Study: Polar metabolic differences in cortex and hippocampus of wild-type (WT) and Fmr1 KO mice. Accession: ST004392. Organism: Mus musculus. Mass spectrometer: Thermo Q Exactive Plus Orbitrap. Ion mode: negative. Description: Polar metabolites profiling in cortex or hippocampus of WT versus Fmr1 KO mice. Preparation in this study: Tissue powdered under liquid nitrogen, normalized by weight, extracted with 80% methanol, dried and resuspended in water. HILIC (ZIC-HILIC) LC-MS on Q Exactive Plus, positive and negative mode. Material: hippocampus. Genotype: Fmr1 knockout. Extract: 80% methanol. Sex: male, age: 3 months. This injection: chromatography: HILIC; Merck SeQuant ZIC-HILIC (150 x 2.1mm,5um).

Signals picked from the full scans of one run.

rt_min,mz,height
5.80,238.095,4.9e4
5.80,135.035,4.5e4
5.80,162.957,4.4e4
5.80,133.040,4.4e4
5.80,235.953,4.4e4
5.80,213.089,4.0e4
5.80,187.062,4.0e4
5.80,119.024,3.9e4
5.80,201.077,3.4e4
5.80,293.070,4.5e4
5.80,267.097,3.4e4
5.82,352.051,1.7e5
5.82,129.038,1.5e5
5.82,89.026,7.9e4
5.82,182.048,4.0e4
5.82,137.060,3.7e4
5.82,931.998,3.6e4
5.82,138.066,3.4e4
5.82,267.030,3.2e4
5.85,139.050,4.9e4
5.85,122.032,3.3e4
5.87,155.009,1.9e5
5.87,418.098,4.6e4
5.89,111.019,2.5e5
5.89,131.009,8.0e4
5.89,208.028,7.8e4
5.89,150.038,4.2e4
5.89,313.931,4.2e4
5.89,498.339,3.5e4
5.89,477.135,3.4e4
5.89,527.002,2.9e4
5.92,112.050,3.1e5
5.92,143.107,2.6e5
5.94,236.004,1.0e5
5.94,449.025,8.8e4
5.94,116.049,8.4e4
5.94,329.048,6.1e4
5.95,455.153,4.9e4
5.95,302.052,2.9e4
5.97,188.075,1.8e5
5.97,253.050,1.2e5
5.97,131.035,6.5e4
5.97,125.071,4.8e4
5.97,189.131,4.4e4
5.97,107.024,3.3e4
5.97,177.077,3.2e4
5.97,493.146,6.5e4
5.99,90.008,1.6e5
5.99,225.064,1.1e5
5.99,87.007,9.2e4
5.99,89.026,5.5e4
5.99,268.059,3.5e4
6.01,145.061,8.3e4
6.01,142.065,3.3e4
6.01,453.103,3.1e4
6.04,169.061,6.3e4
6.04,192.033,3.9e4
6.04,182.012,3.0e4
6.04,379.099,3.5e4
6.06,177.033,2.1e5
6.06,144.029,1.9e5
6.06,155.082,1.3e5
6.06,127.050,1.2e5
6.06,203.067,8.1e4
6.06,182.988,3.9e4
6.06,209.054,3.5e4
6.06,243.146,3.1e4
6.09,338.073,1.2e5
6.09,140.985,1.0e5
6.09,200.075,7.7e4
6.09,84.044,4.2e4
6.09,187.062,3.4e4
6.09,97.039,3.1e4
6.09,336.057,3.6e4
6.11,126.018,1.5e5
6.11,74.023,1.4e5
6.11,116.034,1.3e5
6.11,320.062,6.8e4
6.11,136.039,6.2e4
6.11,124.985,4.1e4
6.13,143.045,5.7e4
6.13,104.034,3.3e4
6.16,106.980,2.0e5
6.16,377.049,1.2e5
6.16,147.048,9.9e4
6.16,125.035,4.0e4
6.16,173.117,3.4e4
6.16,223.008,3.1e4
6.16,247.063,4.8e4
6.16,292.892,3.9e4
6.18,109.039,2.7e5
6.18,131.035,1.0e5
6.18,124.984,8.9e4
6.18,136.051,8.7e4
6.18,107.043,7.3e4
6.18,122.035,7.2e4
6.18,175.062,6.8e4
6.18,148.062,6.0e4
6.18,147.067,5.4e4
6.18,144.056,5.0e4
6.18,89.019,4.9e4
6.18,172.062,4.7e4
6.18,152.046,4.2e4
6.18,95.024,4.0e4
6.18,107.024,3.6e4
6.18,86.023,3.5e4
6.18,116.024,3.3e4
6.21,110.035,1.1e5
6.21,137.035,1.0e5
6.21,146.071,3.7e4
6.23,79.956,3.1e5
6.23,78.958,9.2e4
6.23,93.044,4.7e4
6.26,106.980,2.7e5
6.26,126.904,1.9e5
6.26,243.081,1.4e5
6.26,125.990,1.4e5
6.26,124.994,1.0e5
6.26,264.060,9.3e4
6.26,186.025,8.4e4
6.26,304.053,3.3e4
6.26,174.016,3.2e4
6.28,90.026,3.1e5
6.28,90.008,1.4e5
6.28,346.081,7.5e4
6.28,315.003,5.3e4
6.30,317.018,2.2e5
6.30,272.972,1.1e5
6.30,376.934,1.1e5
6.30,348.097,6.3e4
6.30,144.957,4.4e4
6.30,207.003,3.7e4
6.30,336.079,3.3e4
6.33,121.051,1.0e5
6.33,110.984,3.8e4
6.35,122.975,8.1e4
6.35,146.972,5.9e4
6.35,125.035,4.6e4
6.35,144.110,3.1e4
6.35,110.023,3.0e4
6.38,222.098,2.8e5
6.38,350.109,1.1e5
6.38,124.986,1.0e5
6.38,158.045,9.1e4
6.38,298.957,5.7e4
6.38,223.028,4.3e4
6.38,198.078,3.7e4
6.38,186.114,3.7e4
6.38,173.046,3.2e4
6.40,155.045,2.4e5
6.40,90.008,1.4e5
6.40,131.035,1.3e5
6.40,130.040,1.2e5
6.40,133.051,1.0e5
6.40,186.078,7.0e4
6.40,369.061,6.1e4
6.40,172.062,5.5e4
6.40,187.061,5.4e4
6.40,162.066,4.8e4
6.40,107.024,4.1e4
6.40,216.088,3.9e4
6.40,124.050,3.8e4
6.40,225.089,3.0e4
6.40,151.050,3.0e4
6.40,214.072,3.0e4
6.42,146.081,1.7e5
6.42,206.046,3.0e4
6.45,277.025,8.7e4
6.45,100.039,4.5e4
6.45,140.965,3.0e4
6.47,129.091,2.1e5
6.47,95.979,1.4e5
6.47,391.572,7.5e4
6.47,128.071,4.5e4
6.47,89.026,4.5e4
6.47,250.072,3.8e4
6.47,110.974,3.5e4
6.47,265.044,3.4e4
6.50,153.029,1.3e5
6.50,131.035,7.8e4
6.50,190.071,6.3e4
6.50,233.078,5.5e4
6.50,89.020,5.0e4
6.50,918.986,4.5e4
6.50,204.913,4.3e4
6.52,112.050,2.8e5
6.52,784.151,1.8e5
6.52,195.044,7.5e4
6.52,114.018,3.3e4
6.52,139.974,3.3e4
6.55,85.028,1.6e5
6.55,256.059,4.7e4
6.55,194.939,4.2e4
6.55,188.939,3.6e4
6.57,140.071,6.7e4
6.57,122.032,3.2e4
6.59,152.022,1.0e5
6.59,194.905,4.5e4
6.62,159.029,1.5e5
6.62,122.966,4.6e4
